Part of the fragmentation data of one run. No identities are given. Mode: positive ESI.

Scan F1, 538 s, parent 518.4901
{"mzs": [500.480, 280.249, 518.488, 501.482, 262.237, 95.053, 334.297, 281.253, 119.056, 502.487, 256.246, 93.038, 91.022, 133.074, 105.040, 81.037],
 "intensities": [100, 41, 39, 37, 17, 11, 8, 6, 6, 6, 5, 5, 4, 4, 4, 4]}

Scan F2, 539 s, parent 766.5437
{"mzs": [184.052, 625.519, 626.522, 339.278, 353.199, 507.165, 627.526, 265.237, 763.494, 213.914, 764.492, 729.406, 185.053, 340.284, 308.283, 211.897, 433.263, 229.910],
 "intensities": [100, 80, 42, 14, 14, 13, 11, 9, 9, 8, 7, 7, 6, 5, 5, 5, 4, 4]}

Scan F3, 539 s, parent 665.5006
{"mzs": [665.499, 558.484, 147.988, 540.473, 559.488, 541.475, 538.516, 129.975, 539.520, 300.276, 560.494, 542.478],
 "intensities": [100, 92, 88, 85, 38, 36, 22, 18, 9, 7, 7, 6]}

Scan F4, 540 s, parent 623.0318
{"mzs": [623.031, 540.003, 477.985, 558.016, 393.963, 475.990, 262.237, 455.982, 413.971, 415.967, 541.006, 207.155, 500.479, 331.944, 165.140, 351.949, 84.994, 289.930, 478.981, 457.976],
 "intensities": [100, 75, 32, 25, 17, 15, 14, 12, 10, 9, 8, 7, 6, 6, 6, 5, 4, 4, 4, 4]}

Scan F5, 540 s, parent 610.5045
{"mzs": [610.504, 295.178, 84.994, 267.145, 193.137, 297.192, 157.025, 296.181, 257.231, 109.071, 239.218, 165.140, 144.075, 95.053, 147.091, 137.104, 195.154, 151.122, 275.246, 177.141, 267.257, 335.249, 165.105, 121.072, 175.124, 298.195, 551.431, 151.086, 268.147, 359.221, 285.265, 81.035, 355.175, 279.180, 97.069, 123.089],
 "intensities": [100, 31, 22, 10, 10, 9, 7, 6, 6, 5, 4, 4, 4, 4, 4, 3, 3, 2, 2, 2, 2, 2, 2, 2, 2, 2, 2, 2, 2, 2, 2, 2, 1, 1, 1, 1]}

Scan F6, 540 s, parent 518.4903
{"mzs": [500.478, 518.490, 501.482, 280.249, 262.238, 281.251, 334.298, 502.483, 256.248, 81.036, 95.053, 105.038, 263.241, 133.073, 93.038, 83.052, 91.019, 121.073, 119.058, 109.069, 97.071, 161.106],
 "intensities": [100, 50, 47, 46, 28, 19, 12, 10, 8, 8, 7, 6, 6, 6, 6, 5, 5, 5, 5, 5, 4, 4]}

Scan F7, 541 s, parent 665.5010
{"mzs": [558.485, 665.500, 147.988, 540.473, 559.488, 541.477, 538.517, 129.975, 137.033, 539.519, 560.492, 542.476, 300.280],
 "intensities": [100, 100, 92, 87, 40, 33, 26, 18, 13, 8, 8, 6, 5]}

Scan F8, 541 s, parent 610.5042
{"mzs": [610.504, 84.995, 295.178, 297.193, 267.144, 157.025, 193.137, 257.233, 95.052, 144.076, 195.153, 177.142, 165.140, 296.179, 109.072, 239.220, 123.088, 121.073, 268.151, 298.195, 97.069, 147.092, 111.088, 285.267, 111.049, 151.126, 137.104, 592.605, 165.103, 135.089, 267.254, 279.179, 356.270, 194.144, 275.243, 258.239],
 "intensities": [100, 30, 25, 21, 17, 10, 9, 9, 8, 7, 6, 6, 6, 5, 4, 4, 4, 3, 3, 3, 2, 2, 2, 2, 2, 2, 2, 2, 2, 2, 2, 2, 2, 2, 2, 2]}

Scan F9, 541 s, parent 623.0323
{"mzs": [623.032, 540.004, 477.985, 558.016, 475.988, 393.961, 455.982, 415.966, 207.154, 262.237, 541.009, 413.971, 165.140, 331.943, 84.995, 351.951, 189.143, 457.980, 373.954, 500.481, 289.930, 290.915, 353.944, 559.020, 309.195, 125.963, 311.939, 269.924],
 "intensities": [100, 86, 34, 29, 19, 18, 16, 13, 13, 11, 11, 10, 10, 8, 7, 7, 6, 5, 5, 4, 4, 4, 4, 4, 4, 4, 4, 4]}

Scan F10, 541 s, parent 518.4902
{"mzs": [500.480, 280.249, 501.482, 518.488, 262.237, 334.302, 95.053, 79.021, 256.249, 263.241, 281.255, 502.485, 109.071, 69.034, 119.057, 133.073],
 "intensities": [100, 43, 36, 29, 20, 8, 7, 7, 7, 7, 6, 5, 5, 4, 4, 4]}

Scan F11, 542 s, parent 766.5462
{"mzs": [184.052, 625.519, 626.523, 763.497, 339.280, 507.165, 764.498, 353.199, 627.523, 265.237, 185.055, 729.402, 211.898, 340.283, 213.912, 231.926, 509.181],
 "intensities": [100, 78, 42, 15, 14, 12, 9, 9, 8, 7, 6, 5, 5, 5, 5, 4, 4]}

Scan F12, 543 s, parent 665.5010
{"mzs": [665.500, 558.484, 147.988, 540.472, 137.033, 559.487, 541.476, 411.282, 538.516, 129.975, 177.068, 189.070, 203.086, 271.155, 300.278, 325.207, 539.521, 175.053, 560.491, 542.481, 412.283, 153.102, 215.089, 201.069, 95.053, 109.069, 175.126, 138.037, 133.075, 189.142, 121.073, 229.103],
 "intensities": [100, 97, 94, 93, 65, 42, 36, 30, 26, 15, 14, 13, 13, 9, 9, 8, 8, 7, 7, 7, 7, 7, 7, 5, 5, 5, 5, 5, 4, 4, 4, 4]}

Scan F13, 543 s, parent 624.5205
{"mzs": [622.029, 624.520, 540.004, 477.985],
 "intensities": [100, 14, 12, 5]}

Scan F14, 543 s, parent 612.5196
{"mzs": [612.519, 610.502, 297.193, 84.994, 295.176, 267.144, 177.142, 195.154, 298.197, 144.077, 257.233, 239.218, 157.025, 95.052, 357.194, 123.088, 193.137, 121.073, 109.070, 97.069, 165.105, 356.270, 81.035],
 "intensities": [100, 45, 26, 24, 7, 7, 7, 6, 5, 4, 4, 4, 4, 4, 4, 3, 3, 3, 2, 2, 2, 2, 2]}

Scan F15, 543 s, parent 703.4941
{"mzs": [703.493, 451.277, 701.478, 452.278, 184.052, 449.261, 313.263, 700.576, 450.267, 137.033],
 "intensities": [100, 30, 19, 9, 4, 3, 2, 2, 2, 2]}

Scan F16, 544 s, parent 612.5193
{"mzs": [612.519, 610.504, 297.192, 84.994, 267.144, 195.154, 295.177, 177.141, 298.196, 239.219, 157.025, 257.232, 144.075, 193.137, 95.053, 356.269, 121.072, 165.104, 109.070, 137.106, 97.070, 85.998, 275.243],
 "intensities": [100, 37, 25, 22, 8, 7, 7, 6, 5, 5, 5, 4, 3, 3, 3, 2, 2, 2, 2, 2, 2, 2, 2]}

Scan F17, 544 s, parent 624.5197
{"mzs": [622.029, 624.520, 540.003, 477.986, 558.015],
 "intensities": [100, 18, 11, 5, 4]}

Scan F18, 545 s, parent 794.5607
{"mzs": [184.051, 794.560, 104.076, 132.075, 185.055],
 "intensities": [100, 34, 10, 6, 4]}

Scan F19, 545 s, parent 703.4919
{"mzs": [701.478, 703.489, 449.261, 285.229, 313.261, 184.052, 700.571, 450.266, 629.415, 601.427, 377.199, 523.476, 451.276, 701.565, 361.263],
 "intensities": [100, 43, 19, 11, 11, 9, 9, 9, 8, 6, 6, 6, 5, 5, 4]}

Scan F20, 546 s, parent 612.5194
{"mzs": [612.519, 610.504, 84.994, 297.193, 195.153, 267.144, 144.076, 177.141, 298.196, 257.232, 239.221, 95.054, 295.179, 157.026, 109.070, 97.070, 356.271, 121.072, 275.244, 359.211, 123.087, 137.106, 135.091, 285.267, 610.415, 609.418, 151.123, 171.044, 81.036, 111.086, 196.159],
 "intensities": [100, 26, 22, 22, 7, 6, 6, 5, 5, 4, 4, 3, 3, 3, 2, 2, 2, 2, 2, 1, 1, 1, 1, 1, 1, 1, 1, 1, 1, 1, 1]}

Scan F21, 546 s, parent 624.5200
{"mzs": [622.029, 624.520, 540.003, 558.015, 477.984],
 "intensities": [100, 20, 13, 5, 5]}

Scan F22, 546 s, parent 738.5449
{"mzs": [293.270, 679.469, 738.540, 184.051, 736.536, 361.262, 260.223, 146.956, 680.473, 735.489, 280.248, 450.269, 558.485, 555.475, 533.486, 301.201, 449.260, 481.252, 243.193, 376.312, 362.267, 540.477, 294.273, 467.270, 378.267, 681.479, 522.460, 109.069, 451.271, 203.160, 131.057, 394.323, 95.053, 119.056, 613.555, 85.067],
 "intensities": [100, 97, 85, 85, 78, 52, 46, 45, 41, 41, 38, 36, 35, 32, 30, 29, 28, 26, 25, 24, 23, 22, 22, 21, 20, 19, 16, 15, 14, 14, 14, 14, 13, 12, 12, 12]}

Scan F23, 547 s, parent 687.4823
{"mzs": [687.484, 169.972, 685.449, 355.214, 350.296, 369.193, 625.441, 685.521, 151.961, 354.208, 184.051, 627.459, 385.188, 578.511, 684.442, 431.234, 684.595, 353.201, 371.209, 684.488, 629.464, 355.179, 560.497, 500.478, 415.301, 518.486, 414.295, 626.456, 566.556, 262.238, 175.087, 137.032, 356.347, 432.253, 370.205, 630.467],
 "intensities": [100, 15, 9, 6, 5, 5, 5, 4, 4, 4, 4, 4, 3, 3, 3, 3, 3, 3, 3, 3, 3, 2, 2, 2, 2, 2, 2, 2, 2, 2, 2, 2, 1, 1, 1, 1]}

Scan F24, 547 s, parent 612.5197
{"mzs": [612.519, 297.193, 84.995, 610.504, 195.154, 177.141, 298.196, 267.144, 144.076, 257.232, 239.220, 157.025, 95.053, 356.270, 97.069, 137.105, 109.071, 121.072, 123.087, 295.175, 147.091, 111.087, 81.036, 609.419, 359.210, 355.181, 196.157, 285.267, 125.067, 178.146, 267.254, 107.056],
 "intensities": [100, 24, 22, 19, 8, 6, 6, 5, 5, 4, 4, 3, 2, 2, 2, 2, 2, 2, 2, 1, 1, 1, 1, 1, 1, 1, 1, 1, 1, 1, 1, 1]}

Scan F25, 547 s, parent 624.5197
{"mzs": [622.029, 624.520, 540.003, 558.014, 477.986],
 "intensities": [100, 24, 13, 4, 4]}

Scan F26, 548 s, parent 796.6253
{"mzs": [184.051, 104.076, 132.075, 794.562, 185.055, 796.625],
 "intensities": [100, 23, 10, 9, 6, 5]}

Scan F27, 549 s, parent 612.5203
{"mzs": [612.519, 297.192, 84.995, 610.504, 195.154, 355.178, 177.141, 298.197, 144.077, 257.232, 239.219, 267.144, 97.069, 356.270, 95.054, 121.073, 157.025, 85.997, 275.244, 109.071, 356.180, 123.089, 171.042, 137.106, 125.067, 107.055, 357.272, 196.158, 135.091],
 "intensities": [100, 24, 20, 15, 8, 6, 6, 5, 5, 4, 4, 4, 2, 2, 2, 2, 2, 2, 1, 1, 1, 1, 1, 1, 1, 1, 1, 1, 1]}

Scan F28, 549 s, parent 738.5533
{"mzs": [260.222, 280.250, 558.486, 376.313, 243.195, 522.464, 540.476, 278.234, 293.270, 184.052, 394.325, 361.265, 261.224, 679.472, 510.466, 559.489, 541.479, 109.071, 494.469, 735.493, 523.469, 281.252, 123.088, 309.229, 720.542, 146.957, 680.471, 362.295, 449.262, 511.468, 231.192, 244.197, 263.221, 377.315, 95.053, 294.273],
 "intensities": [100, 60, 33, 31, 30, 28, 28, 24, 22, 21, 20, 20, 20, 19, 17, 16, 14, 13, 12, 11, 11, 11, 10, 10, 8, 8, 8, 8, 8, 8, 8, 8, 7, 7, 7, 6]}

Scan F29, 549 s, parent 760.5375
{"mzs": [760.536, 184.052, 757.579, 353.199, 758.585, 185.055, 349.187, 598.481, 507.166, 717.485, 599.486],
 "intensities": [100, 31, 4, 3, 3, 3, 2, 2, 2, 1, 1]}

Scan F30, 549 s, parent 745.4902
{"mzs": [184.052, 745.489, 493.273, 185.055, 687.483, 494.276],
 "intensities": [100, 97, 20, 6, 5, 5]}

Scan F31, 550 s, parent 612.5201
{"mzs": [612.520, 297.194, 84.995, 610.503, 195.154, 177.141, 298.197, 239.220, 144.076, 257.232, 95.054, 356.270, 97.068, 355.179, 267.143, 109.071, 121.073, 157.025, 609.426, 137.105, 123.089, 171.042, 83.052],
 "intensities": [100, 26, 21, 8, 8, 6, 6, 5, 5, 4, 3, 2, 2, 2, 2, 1, 1, 1, 1, 1, 1, 1, 1]}

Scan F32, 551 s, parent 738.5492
{"mzs": [361.265, 293.271, 184.052, 679.469, 735.501, 449.261, 738.542, 736.497, 280.250, 736.528, 260.220, 146.956, 680.473, 378.266, 467.272, 362.266, 533.488, 450.266, 203.158, 243.194, 294.273, 555.470, 121.072, 540.475, 278.231, 558.491, 280.285, 109.070, 534.494, 81.035, 376.308, 173.110, 129.027, 137.033, 269.215, 145.074],
 "intensities": [100, 87, 65, 63, 63, 50, 48, 35, 32, 31, 28, 28, 28, 26, 25, 24, 19, 19, 16, 16, 16, 14, 13, 12, 11, 11, 10, 9, 9, 9, 9, 9, 9, 8, 8, 8]}

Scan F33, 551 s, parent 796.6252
{"mzs": [184.052, 104.076, 132.075, 796.624, 185.055],
 "intensities": [100, 20, 8, 8, 7]}

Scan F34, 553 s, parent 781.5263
{"mzs": [184.051, 781.526, 525.280, 766.575, 779.502, 185.055, 526.283, 465.255],
 "intensities": [100, 49, 23, 6, 6, 6, 6, 5]}

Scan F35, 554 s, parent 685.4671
{"mzs": [685.467, 369.195, 429.218, 625.446, 370.198, 387.206, 430.222, 626.446, 329.199, 213.109, 683.468, 682.600, 371.200, 297.174, 169.973, 187.090],
 "intensities": [100, 18, 10, 5, 5, 3, 3, 2, 1, 1, 1, 1, 1, 1, 1, 1]}

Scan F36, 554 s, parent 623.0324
{"mzs": [623.032, 540.005, 477.984, 558.016, 393.963, 475.990, 455.983, 415.966, 331.942, 413.969, 541.005, 351.951, 207.154, 457.977, 289.930, 478.983, 287.933, 291.925, 165.139],
 "intensities": [100, 77, 29, 27, 17, 17, 15, 12, 9, 9, 8, 7, 5, 5, 5, 4, 4, 4, 3]}

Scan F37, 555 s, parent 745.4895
{"mzs": [745.489, 184.051, 497.305, 685.464, 489.242, 498.308, 185.055, 686.466, 490.248],
 "intensities": [100, 66, 16, 10, 6, 6, 5, 4, 3]}

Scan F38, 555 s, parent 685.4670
{"mzs": [685.467, 369.194, 429.218, 625.444, 370.198, 430.223, 387.207, 626.447, 329.199, 213.108, 297.172],
 "intensities": [100, 21, 10, 6, 5, 3, 3, 2, 2, 1, 1]}

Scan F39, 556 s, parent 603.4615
{"mzs": [297.172, 329.199, 213.108, 197.075, 279.160, 195.096, 169.078, 311.188, 253.143, 171.094, 347.210, 231.121, 185.074, 237.146, 298.176, 330.203, 261.148, 255.158, 223.095, 229.104, 187.090, 280.164, 214.112, 245.138, 127.047, 315.184, 198.078, 205.099, 269.174, 185.111, 167.062, 312.194, 199.091, 215.089, 189.106, 131.058],
 "intensities": [100, 93, 91, 87, 75, 60, 45, 44, 41, 29, 28, 27, 25, 25, 24, 24, 20, 20, 20, 19, 19, 19, 18, 17, 15, 15, 15, 14, 14, 14, 14, 14, 13, 13, 12, 12]}

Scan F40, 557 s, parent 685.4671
{"mzs": [685.467, 369.195, 429.218, 625.443, 370.199, 626.446, 387.206, 430.224, 213.109, 329.201, 297.172, 371.203],
 "intensities": [100, 21, 9, 6, 5, 3, 3, 2, 1, 1, 1, 1]}

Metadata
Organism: Sarcophyton glaucum
Acquired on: maXis
Sample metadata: material: soft coral tissue, dried; extract: dichloromethane-methanol (1:1); method: C18 reverse phase, ESI positive, maXis; genotype: clade F; latitude and longitude as deposited: 7.27 N, 134.53 E
Project: Sarcophyton coral samples from Palau
